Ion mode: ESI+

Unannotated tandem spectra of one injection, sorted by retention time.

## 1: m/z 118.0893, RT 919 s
mz | abundance
:-: | :-:
116.067 | 100
93.270 | 25
86.109 | 100
84.665 | 21
79.221 | 21

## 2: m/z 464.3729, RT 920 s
mz | abundance
:-: | :-:
445.272 | 4
432.098 | 5
431.093 | 5
428.104 | 4
427.262 | 4
427.087 | 6
421.081 | 10
413.081 | 6
401.080 | 7
389.370 | 4
377.182 | 4
377.161 | 4
345.011 | 4
343.140 | 4
339.170 | 6
327.099 | 7
319.703 | 5
310.060 | 5
285.242 | 4
270.310 | 4
242.292 | 4
223.108 | 4
201.056 | 8
195.118 | 5
193.097 | 4
191.081 | 4
186.224 | 4
185.081 | 4
185.071 | 4
184.908 | 4
172.144 | 15
171.139 | 100
149.025 | 4
146.096 | 5
123.055 | 4
101.059 | 4

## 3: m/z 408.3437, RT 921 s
mz | abundance
:-: | :-:
389.346 | 13
364.336 | 14
364.314 | 21
363.312 | 68
350.274 | 13
326.273 | 14
318.249 | 15
283.203 | 14
267.181 | 24
267.023 | 14
265.158 | 15
257.270 | 21
255.237 | 17
251.049 | 34
242.220 | 13
233.028 | 28
224.906 | 13
219.052 | 13
216.114 | 14
214.114 | 17
199.142 | 14
196.130 | 24
195.135 | 13
195.123 | 100
187.151 | 14
153.070 | 16
151.097 | 20
149.020 | 32
143.008 | 16
133.087 | 22
132.079 | 20
111.090 | 16
110.031 | 15
109.101 | 13
96.043 | 16
89.059 | 30

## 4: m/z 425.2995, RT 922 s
mz | abundance
:-: | :-:
423.131 | 47
409.312 | 30
409.286 | 25
408.332 | 34
408.094 | 25
407.348 | 43
406.105 | 30
368.110 | 25
359.099 | 39
357.916 | 25
356.825 | 26
344.173 | 25
343.146 | 39
315.115 | 59
271.074 | 25
267.169 | 68
253.145 | 34
244.305 | 27
240.152 | 31
239.146 | 76
233.060 | 26
228.097 | 28
226.210 | 24
224.897 | 25
221.100 | 26
199.131 | 25
190.996 | 25
177.112 | 54
167.046 | 28
151.039 | 25
150.094 | 31
149.024 | 100
140.066 | 37
125.979 | 25
91.054 | 32
85.105 | 28

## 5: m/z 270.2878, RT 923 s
mz | abundance
:-: | :-:
268.135 | 3
241.986 | 8
239.093 | 4
233.174 | 3
229.197 | 3
227.065 | 4
218.207 | 5
197.093 | 3
193.103 | 4
193.050 | 3
187.979 | 4
183.971 | 5
173.994 | 4
172.169 | 4
171.980 | 3
163.063 | 3
159.176 | 5
159.152 | 3
158.205 | 3
158.182 | 4
158.155 | 100
156.958 | 3
152.057 | 4
139.134 | 3
136.058 | 4
135.117 | 5
97.066 | 4
95.088 | 3
83.085 | 5
79.054 | 4

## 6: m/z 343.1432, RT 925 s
mz | abundance
:-: | :-:
343.140 | 100
334.279 | 20
327.197 | 16
327.067 | 29
319.170 | 28
319.082 | 15
313.143 | 16
309.064 | 16
301.161 | 24
301.141 | 32
301.081 | 33
295.222 | 20
285.229 | 15
223.112 | 17
217.862 | 14
209.894 | 16
201.058 | 15
200.143 | 16
195.048 | 20
185.058 | 14
180.995 | 16
172.095 | 20
171.036 | 14
169.078 | 14
163.153 | 16
152.072 | 17
137.142 | 16
133.126 | 17
133.101 | 15
119.026 | 20
117.067 | 19
105.075 | 16
99.080 | 17
96.101 | 21
95.084 | 14
87.038 | 19

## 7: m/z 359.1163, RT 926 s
mz | abundance
:-: | :-:
357.259 | 12
343.264 | 10
342.267 | 11
341.271 | 13
341.235 | 16
341.069 | 52
329.113 | 10
328.039 | 10
327.052 | 100
323.825 | 10
323.178 | 12
318.265 | 9
301.155 | 16
281.105 | 11
269.167 | 9
267.023 | 13
259.952 | 9
253.123 | 12
251.201 | 10
244.202 | 13
219.880 | 9
199.079 | 10
180.098 | 12
178.111 | 14
166.044 | 9
163.057 | 22
161.050 | 12
160.059 | 10
157.100 | 11
153.093 | 10
137.131 | 11
135.118 | 10
134.095 | 11
122.861 | 11
109.108 | 23
91.059 | 12

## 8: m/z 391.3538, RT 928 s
mz | abundance
:-: | :-:
389.246 | 8
376.332 | 7
375.293 | 11
363.236 | 7
349.080 | 8
317.296 | 8
312.994 | 7
311.137 | 7
303.078 | 7
283.054 | 8
279.245 | 8
279.207 | 8
279.086 | 8
272.085 | 7
259.241 | 8
242.289 | 8
241.173 | 8
215.132 | 8
195.144 | 7
195.126 | 42
191.077 | 7
177.110 | 12
167.035 | 13
159.089 | 12
157.117 | 8
152.160 | 8
150.047 | 7
150.036 | 7
149.024 | 100
141.167 | 7
140.067 | 8
127.152 | 8
126.131 | 14
121.029 | 13
120.983 | 7
113.140 | 9

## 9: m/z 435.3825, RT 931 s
mz | abundance
:-: | :-:
435.386 | 34
433.276 | 27
420.238 | 33
419.074 | 27
400.331 | 45
355.288 | 27
352.820 | 29
351.252 | 30
347.041 | 25
336.253 | 25
323.158 | 44
305.125 | 26
304.091 | 26
263.240 | 27
255.235 | 26
253.072 | 32
248.081 | 25
247.252 | 34
239.151 | 100
235.064 | 45
226.185 | 32
225.226 | 32
211.022 | 66
193.024 | 25
193.011 | 92
179.107 | 30
177.109 | 25
168.066 | 28
158.998 | 32
151.098 | 50
133.087 | 25
116.995 | 55
112.896 | 26
104.104 | 33
98.991 | 26
98.981 | 93

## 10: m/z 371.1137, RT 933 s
mz | abundance
:-: | :-:
369.427 | 45
369.390 | 13
369.297 | 55
368.428 | 100
368.403 | 16
357.067 | 9
355.280 | 8
355.071 | 26
352.349 | 6
340.039 | 6
324.325 | 11
303.030 | 22
285.016 | 24
283.039 | 8
270.102 | 7
269.988 | 14
268.980 | 26
267.266 | 7
266.948 | 6
264.894 | 7
240.898 | 6
231.096 | 7
228.167 | 7
227.024 | 11
223.032 | 8
216.979 | 8
216.098 | 7
204.089 | 8
166.099 | 6
166.090 | 10
151.084 | 7
123.051 | 8
117.070 | 7
107.086 | 6
104.068 | 8
101.060 | 12

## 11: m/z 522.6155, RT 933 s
mz | abundance
:-: | :-:
520.443 | 14
520.371 | 11
507.226 | 12
495.865 | 11
495.829 | 53
494.843 | 16
493.835 | 20
490.853 | 11
477.827 | 17
460.810 | 11
440.867 | 12
440.843 | 11
400.777 | 18
399.786 | 18
397.810 | 15
343.137 | 16
322.009 | 11
299.352 | 39
298.353 | 62
298.339 | 36
283.299 | 13
271.319 | 55
270.314 | 100
268.298 | 12
261.918 | 13
258.129 | 11
251.116 | 11
249.259 | 14
213.079 | 30
213.071 | 24
205.130 | 27
184.077 | 18
178.055 | 13
177.058 | 34
163.110 | 20
149.057 | 18

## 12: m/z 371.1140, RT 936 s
mz | abundance
:-: | :-:
369.431 | 100
369.414 | 53
369.297 | 93
369.256 | 20
368.456 | 41
368.427 | 67
357.066 | 39
355.108 | 23
355.080 | 17
355.062 | 33
352.147 | 14
343.880 | 17
324.327 | 30
319.191 | 15
303.020 | 32
299.062 | 45
289.964 | 15
287.032 | 15
285.014 | 37
283.027 | 23
273.261 | 13
269.018 | 15
268.975 | 33
268.004 | 20
266.996 | 15
247.856 | 13
227.126 | 22
225.044 | 17
205.065 | 15
186.184 | 13
185.102 | 15
173.090 | 14
171.002 | 14
165.095 | 14
136.957 | 14
105.068 | 19

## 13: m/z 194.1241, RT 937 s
mz | abundance
:-: | :-:
192.133 | 20
191.952 | 4
191.869 | 6
179.087 | 10
166.030 | 8
165.018 | 7
149.029 | 9
136.045 | 15
135.059 | 23
135.046 | 100
135.020 | 9
134.071 | 17
133.065 | 94
122.036 | 17
119.065 | 9
117.072 | 6
117.064 | 8
109.098 | 4
107.049 | 33
107.047 | 33
105.089 | 9
105.070 | 43
105.043 | 6
104.995 | 6
104.062 | 6
90.011 | 8
88.082 | 8
79.054 | 10

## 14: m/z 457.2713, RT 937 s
mz | abundance
:-: | :-:
457.266 | 100
455.291 | 12
430.118 | 16
424.124 | 10
424.103 | 8
423.134 | 41
423.118 | 29
415.272 | 7
413.232 | 7
401.102 | 7
397.077 | 7
353.136 | 7
345.152 | 9
345.119 | 14
303.827 | 8
281.160 | 10
271.149 | 7
257.979 | 8
250.088 | 7
248.903 | 7
240.162 | 8
232.065 | 7
225.223 | 8
215.159 | 7
214.129 | 7
201.162 | 7
183.172 | 8
177.207 | 8
163.081 | 9
161.109 | 7
161.002 | 7
142.979 | 8
138.091 | 15
105.068 | 7
101.963 | 8
89.058 | 7

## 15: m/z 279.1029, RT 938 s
mz | abundance
:-: | :-:
253.114 | 4
242.077 | 8
224.179 | 4
219.059 | 55
213.099 | 7
209.093 | 8
201.050 | 19
201.039 | 8
200.048 | 4
193.126 | 7
190.058 | 10
183.106 | 4
183.043 | 8
183.029 | 8
175.062 | 5
173.060 | 14
171.044 | 6
171.035 | 10
167.034 | 5
155.079 | 5
155.063 | 4
153.069 | 8
152.063 | 6
150.026 | 20
149.024 | 100
148.087 | 4
141.012 | 4
137.033 | 4
129.070 | 4
125.016 | 13
111.968 | 4
96.043 | 4
95.057 | 5
95.005 | 13
90.978 | 5
85.043 | 4

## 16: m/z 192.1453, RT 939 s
mz | abundance
:-: | :-:
190.151 | 6
166.024 | 6
159.947 | 5
148.118 | 7
146.161 | 4
135.117 | 7
135.101 | 4
135.044 | 100
134.070 | 20
133.086 | 14
133.064 | 93
131.088 | 6
121.960 | 8
119.066 | 6
119.015 | 6
118.036 | 6
117.072 | 6
107.910 | 6
107.083 | 6
107.050 | 42
106.083 | 7
105.070 | 83
105.029 | 8
103.055 | 6
90.062 | 8
90.043 | 11
89.040 | 6
87.047 | 7
79.056 | 11
77.038 | 7

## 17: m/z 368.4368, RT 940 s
mz | abundance
:-: | :-:
362.390 | 62
361.208 | 62
350.194 | 51
347.195 | 69
341.135 | 67
335.150 | 54
332.041 | 67
329.922 | 85
329.166 | 69
326.148 | 74
313.254 | 90
301.213 | 59
278.736 | 51
274.188 | 77
262.284 | 59
252.238 | 62
251.045 | 74
245.119 | 79
213.031 | 62
196.120 | 54
183.098 | 100
172.992 | 67
166.986 | 69
166.074 | 79
165.103 | 74
157.056 | 54
149.021 | 77
147.069 | 69
133.087 | 74
124.040 | 85
101.059 | 54
93.076 | 64
81.067 | 67

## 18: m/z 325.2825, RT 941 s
mz | abundance
:-: | :-:
323.288 | 75
309.152 | 58
309.045 | 88
283.095 | 68
280.103 | 75
279.910 | 58
267.144 | 58
262.895 | 80
252.887 | 53
237.125 | 60
224.886 | 63
219.138 | 60
219.068 | 60
207.067 | 85
193.011 | 100
192.085 | 58
191.030 | 58
184.099 | 80
184.008 | 80
183.104 | 75
173.050 | 70
160.005 | 60
156.031 | 60
151.116 | 78
149.036 | 78
145.029 | 78
140.980 | 60
125.060 | 65
114.136 | 65
106.002 | 63
101.065 | 70
95.085 | 72

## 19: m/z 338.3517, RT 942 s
mz | abundance
:-: | :-:
336.267 | 64
321.313 | 100
319.290 | 71
310.181 | 52
305.131 | 81
298.054 | 62
296.286 | 60
294.247 | 69
281.033 | 52
226.219 | 79
203.078 | 71
193.190 | 60
191.145 | 62
186.072 | 74
185.150 | 71
183.081 | 74
180.913 | 67
179.185 | 86
178.129 | 55
177.130 | 64
163.147 | 57
161.128 | 71
152.964 | 81
151.103 | 62
149.134 | 57
142.937 | 67
138.067 | 93
128.112 | 55
121.103 | 90
111.122 | 62
111.082 | 67
109.101 | 64
106.077 | 48
102.093 | 71
97.066 | 64
75.061 | 69

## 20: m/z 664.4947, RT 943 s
mz | abundance
:-: | :-:
649.399 | 29
495.269 | 35
475.289 | 27
463.341 | 26
461.333 | 24
453.302 | 30
442.180 | 28
408.868 | 26
395.271 | 52
377.265 | 29
343.242 | 31
342.746 | 33
338.344 | 24
338.274 | 27
313.733 | 42
300.729 | 37
293.713 | 40
291.228 | 58
287.301 | 25
284.705 | 86
256.185 | 42
234.183 | 41
221.137 | 47
213.084 | 27
200.122 | 32
177.138 | 24
175.143 | 24
175.132 | 34
174.149 | 26
118.093 | 27
117.091 | 56
116.080 | 25
115.076 | 100
99.084 | 45
88.046 | 25
87.042 | 98

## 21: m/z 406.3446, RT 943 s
mz | abundance
:-: | :-:
401.411 | 5
377.256 | 6
362.342 | 11
361.360 | 8
361.328 | 27
360.373 | 5
360.355 | 15
360.327 | 100
360.121 | 4
342.103 | 4
341.904 | 5
313.043 | 4
293.122 | 5
286.068 | 4
283.062 | 4
268.108 | 4
266.171 | 5
260.157 | 4
239.991 | 5
238.892 | 5
237.144 | 5
227.070 | 5
210.036 | 4
207.065 | 4
199.213 | 4
198.233 | 4
195.129 | 25
180.078 | 4
177.115 | 6
168.082 | 5
165.918 | 4
160.049 | 6
151.101 | 7
149.184 | 4
136.061 | 6
89.058 | 4

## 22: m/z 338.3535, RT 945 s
mz | abundance
:-: | :-:
336.247 | 43
323.260 | 36
321.320 | 100
321.306 | 65
282.269 | 33
277.054 | 35
268.268 | 34
237.260 | 31
228.900 | 37
221.875 | 36
217.040 | 37
215.087 | 33
212.049 | 45
209.066 | 39
198.184 | 34
182.169 | 39
181.158 | 33
175.131 | 34
171.142 | 31
167.139 | 35
157.064 | 39
151.152 | 34
149.132 | 77
142.123 | 34
140.112 | 33
139.146 | 35
139.025 | 42
138.000 | 37
137.127 | 65
137.074 | 33
115.057 | 59
110.111 | 37
97.102 | 47
97.066 | 47
93.069 | 40
89.061 | 79

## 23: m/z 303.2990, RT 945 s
mz | abundance
:-: | :-:
301.327 | 12
301.075 | 10
279.903 | 8
277.898 | 9
248.177 | 9
245.882 | 3
235.058 | 9
219.056 | 11
213.163 | 12
209.894 | 9
206.918 | 4
203.213 | 13
198.091 | 7
193.012 | 14
171.116 | 14
165.020 | 9
146.063 | 10
140.982 | 10
137.040 | 7
129.079 | 10
119.085 | 13
113.148 | 4
113.080 | 14
113.060 | 100
109.026 | 14
91.054 | 14
86.097 | 9
83.089 | 9

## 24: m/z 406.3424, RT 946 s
mz | abundance
:-: | :-:
403.091 | 8
392.354 | 5
391.348 | 12
388.247 | 5
370.118 | 5
369.156 | 5
365.022 | 7
362.325 | 8
361.330 | 20
360.381 | 8
360.352 | 19
360.324 | 100
351.249 | 5
346.158 | 6
326.226 | 4
324.823 | 4
319.167 | 6
316.030 | 4
305.160 | 4
236.160 | 5
232.096 | 4
231.099 | 5
218.189 | 5
212.205 | 6
198.106 | 6
195.176 | 5
195.124 | 12
190.988 | 5
176.080 | 5
175.094 | 4
163.113 | 10
135.111 | 4
133.087 | 10
119.086 | 5
103.055 | 5
85.102 | 6

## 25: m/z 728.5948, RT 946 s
mz | abundance
:-: | :-:
712.598 | 3
712.565 | 13
711.621 | 6
711.613 | 5
711.560 | 41
710.637 | 5
710.613 | 5
710.560 | 79
566.511 | 3
549.543 | 5
549.506 | 23
548.567 | 3
548.506 | 63
533.519 | 4
532.525 | 3
532.505 | 3
531.504 | 6
530.491 | 13
368.317 | 4
338.308 | 3
294.280 | 16
277.269 | 20
276.270 | 100
272.258 | 14
264.268 | 6
259.241 | 9
254.252 | 3
247.242 | 4
219.209 | 4
161.132 | 3
147.117 | 4
108.081 | 4
95.086 | 4

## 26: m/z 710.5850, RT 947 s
mz | abundance
:-: | :-:
708.522 | 9
656.442 | 9
631.180 | 8
531.499 | 9
530.499 | 14
530.479 | 10
527.409 | 9
448.459 | 8
409.388 | 11
403.032 | 8
395.958 | 9
371.162 | 13
370.378 | 8
356.924 | 9
355.113 | 9
325.274 | 11
313.984 | 9
284.272 | 15
283.266 | 55
278.286 | 9
277.272 | 32
276.292 | 20
276.268 | 100
273.266 | 9
270.708 | 12
217.112 | 8
206.876 | 8
175.157 | 8
147.114 | 8
126.087 | 8
125.132 | 8
123.114 | 8
115.076 | 8
113.059 | 8
108.087 | 11
80.056 | 9

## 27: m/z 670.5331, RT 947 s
mz | abundance
:-: | :-:
654.490 | 8
653.481 | 16
612.370 | 4
284.294 | 3
284.267 | 24
283.324 | 3
283.289 | 3
283.264 | 100
252.180 | 4
177.115 | 4
133.085 | 7

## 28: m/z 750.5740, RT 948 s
mz | abundance
:-: | :-:
748.527 | 27
748.506 | 22
744.560 | 40
646.008 | 20
614.766 | 20
612.372 | 26
587.423 | 22
585.136 | 20
497.320 | 28
496.327 | 33
496.284 | 21
494.346 | 20
486.734 | 21
444.852 | 23
392.967 | 22
358.267 | 25
345.025 | 20
270.734 | 20
251.186 | 44
250.172 | 26
248.211 | 22
186.042 | 22
117.092 | 100
117.057 | 24
115.071 | 24
111.115 | 34
107.094 | 30
101.094 | 24

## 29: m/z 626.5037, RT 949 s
mz | abundance
:-: | :-:
611.475 | 3
610.584 | 6
610.479 | 7
609.462 | 14
572.378 | 4
465.784 | 3
457.297 | 5
445.130 | 4
372.103 | 4
371.099 | 6
338.277 | 4
294.946 | 4
291.849 | 5
288.902 | 3
288.034 | 3
284.274 | 14
283.264 | 100
283.170 | 3
282.276 | 10
228.101 | 5
223.074 | 4
204.157 | 3
177.110 | 5
133.089 | 5

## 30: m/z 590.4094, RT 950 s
mz | abundance
:-: | :-:
573.400 | 11
573.385 | 10
572.378 | 19
429.344 | 5
428.339 | 14
411.683 | 4
411.335 | 13
410.417 | 5
410.330 | 100
392.317 | 7
380.326 | 6
380.315 | 6
327.277 | 4
313.273 | 4
213.117 | 4
156.096 | 5
139.094 | 4
138.093 | 33
126.091 | 9
120.079 | 4
98.096 | 3
94.065 | 10

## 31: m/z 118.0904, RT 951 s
mz | abundance
:-: | :-:
118.087 | 100
102.111 | 22
86.105 | 7
79.919 | 4

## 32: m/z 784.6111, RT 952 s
mz | abundance
:-: | :-:
782.192 | 4
767.553 | 5
311.287 | 4
310.334 | 3
310.283 | 14
309.280 | 100
300.060 | 3
288.010 | 4
133.085 | 7

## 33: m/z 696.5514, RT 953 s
mz | abundance
:-: | :-:
680.508 | 4
679.502 | 11
310.283 | 25
309.279 | 100
89.059 | 3

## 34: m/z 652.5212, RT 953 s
mz | abundance
:-: | :-:
636.476 | 3
635.468 | 10
310.283 | 17
309.323 | 5
309.280 | 100
133.085 | 3

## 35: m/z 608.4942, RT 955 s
mz | abundance
:-: | :-:
592.467 | 4
592.445 | 3
591.451 | 19
373.079 | 3
356.069 | 4
355.072 | 21
310.283 | 24
309.280 | 100
303.022 | 4
299.062 | 8
285.013 | 7
239.098 | 7
167.055 | 3

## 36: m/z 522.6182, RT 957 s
mz | abundance
:-: | :-:
521.109 | 10
520.456 | 10
503.404 | 14
503.322 | 9
495.838 | 23
495.826 | 25
494.847 | 9
479.392 | 26
477.812 | 10
458.087 | 7
439.843 | 29
400.786 | 7
399.788 | 27
375.160 | 10
357.138 | 18
315.809 | 6
313.299 | 6
311.290 | 10
310.281 | 31
309.278 | 100
309.247 | 8
298.367 | 12
298.346 | 32
296.327 | 8
285.286 | 7
271.321 | 15
270.307 | 16
268.306 | 7
213.078 | 8
190.913 | 8
178.896 | 7
177.115 | 15
140.092 | 7
104.108 | 11
95.085 | 6
89.055 | 13

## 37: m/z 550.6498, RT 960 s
mz | abundance
:-: | :-:
548.616 | 66
526.425 | 21
452.124 | 22
417.121 | 21
417.099 | 20
415.116 | 21
385.088 | 23
382.051 | 27
347.167 | 19
324.165 | 53
324.151 | 70
323.149 | 86
312.994 | 24
307.145 | 33
306.143 | 77
305.163 | 23
305.135 | 83
299.350 | 55
298.351 | 96
298.322 | 19
291.215 | 20
256.251 | 20
221.141 | 24
215.141 | 20
211.026 | 55
200.861 | 19
195.021 | 40
194.023 | 41
193.014 | 100
184.975 | 21
177.146 | 20
165.018 | 19
89.053 | 19

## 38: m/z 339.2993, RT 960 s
mz | abundance
:-: | :-:
321.320 | 20
313.114 | 31
307.110 | 30
305.169 | 100
301.146 | 35
300.018 | 26
298.313 | 17
293.269 | 34
282.295 | 26
282.282 | 21
240.990 | 24
225.037 | 41
209.786 | 29
201.130 | 29
199.120 | 26
195.123 | 27
195.024 | 26
193.016 | 28
191.178 | 56
189.164 | 34
188.096 | 34
185.069 | 36
172.127 | 40
161.066 | 35
140.069 | 63
139.074 | 33
129.999 | 36
123.119 | 34
111.080 | 30
109.065 | 37
95.081 | 21

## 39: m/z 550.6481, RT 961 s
mz | abundance
:-: | :-:
533.434 | 7
509.473 | 8
491.552 | 7
436.283 | 8
405.335 | 7
399.093 | 9
386.265 | 7
385.089 | 9
347.172 | 20
331.999 | 7
324.160 | 16
324.142 | 15
323.171 | 9
323.153 | 43
307.706 | 9
306.185 | 7
306.140 | 27
306.128 | 14
305.134 | 43
298.346 | 79
294.949 | 7
261.175 | 10
220.023 | 7
213.029 | 7
211.027 | 14
200.878 | 7
193.050 | 7
193.015 | 100
175.133 | 15
157.083 | 7
132.989 | 10
87.044 | 17

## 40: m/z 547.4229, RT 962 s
mz | abundance
:-: | :-:
529.384 | 3
381.057 | 4
365.197 | 4
346.170 | 4
337.162 | 5
324.156 | 7
323.181 | 5
323.149 | 45
307.159 | 3
306.164 | 4
306.142 | 17
305.141 | 100
211.022 | 20
194.021 | 7
193.014 | 77
113.154 | 3
87.042 | 4
